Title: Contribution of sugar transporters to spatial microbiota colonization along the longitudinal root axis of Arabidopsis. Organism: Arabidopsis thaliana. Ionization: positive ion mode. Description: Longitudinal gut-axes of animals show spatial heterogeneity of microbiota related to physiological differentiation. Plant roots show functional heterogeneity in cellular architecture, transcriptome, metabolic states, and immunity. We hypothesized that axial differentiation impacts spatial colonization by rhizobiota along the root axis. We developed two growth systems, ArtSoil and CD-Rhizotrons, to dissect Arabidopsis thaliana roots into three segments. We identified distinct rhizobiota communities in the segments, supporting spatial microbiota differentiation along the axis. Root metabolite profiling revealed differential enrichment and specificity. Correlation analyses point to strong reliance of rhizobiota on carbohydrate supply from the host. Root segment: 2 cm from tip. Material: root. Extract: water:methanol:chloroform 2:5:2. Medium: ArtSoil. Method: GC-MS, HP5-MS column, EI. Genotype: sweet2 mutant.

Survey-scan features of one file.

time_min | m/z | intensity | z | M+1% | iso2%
7.96 | 249.0 | 7.3e3 | 1 | 25 | -
7.96 | 191.0 | 4.4e3 | 1 | 23 | -
7.96 | 251.0 | 3.0e3 | 1 | 29 | 24
7.96 | 353.0 | 1.7e3 | 1 | 39 | 29
7.96 | 192.9 | 1.7e3 | - | - | -
7.96 | 204.9 | 1.6e3 | - | - | -
7.98 | 156.0 | 8.4e3 | 1 | 15 | -
7.99 | 103.0 | 3.5e3 | - | - | -
7.99 | 246.1 | 3.2e3 | 1 | 22 | 10
7.99 | 128.0 | 3.1e3 | - | - | -
7.99 | 101.0 | 2.7e3 | - | - | -
7.99 | 100.0 | 9.5e3 | - | - | -
7.99 | 133.0 | 4.4e3 | - | - | -
7.99 | 129.0 | 2.0e3 | - | - | -
8.03 | 169.0 | 1.3e4 | - | - | -
8.03 | 170.0 | 3.8e3 | - | - | -
8.03 | 193.1 | 6.0e3 | 1 | 17 | 8
8.04 | 87.0 | 2.2e3 | - | - | -
8.04 | 138.9 | 1.6e3 | - | - | -
8.04 | 105.0 | 1.6e3 | - | - | -
8.07 | 191.0 | 2.0e3 | - | - | -
8.07 | 221.0 | 3.1e3 | 1 | 18 | 12
8.08 | 169.0 | 1.4e4 | 1 | 16 | -
8.08 | 98.0 | 1.6e3 | - | - | -
8.09 | 97.0 | 1.7e3 | - | - | -
8.09 | 227.1 | 6.3e3 | 1 | 20 | 12
8.09 | 217.0 | 2.9e3 | 1 | 20 | -
8.10 | 211.0 | 1.4e4 | 1 | 21 | 11
8.10 | 255.0 | 5.2e3 | 1 | 19 | -
8.10 | 270.0 | 2.6e3 | 1 | 23 | 13
8.12 | 111.0 | 1.9e3 | - | - | -
8.15 | 180.0 | 5.5e3 | - | - | -
8.15 | 379.1 | 3.0e3 | 1 | 20 | -
8.15 | 322.0 | 2.1e3 | 1 | 34 | -
8.16 | 265.0 | 1.2e4 | 1 | 27 | 29
8.16 | 248.9 | 7.8e3 | 1 | 29 | -
8.16 | 285.0 | 1.8e3 | 1 | 28 | -
8.16 | 250.9 | 3.0e3 | 1 | 25 | -
8.16 | 192.9 | 2.5e3 | 1 | 21 | 14
8.16 | 205.0 | 1.9e3 | - | - | -
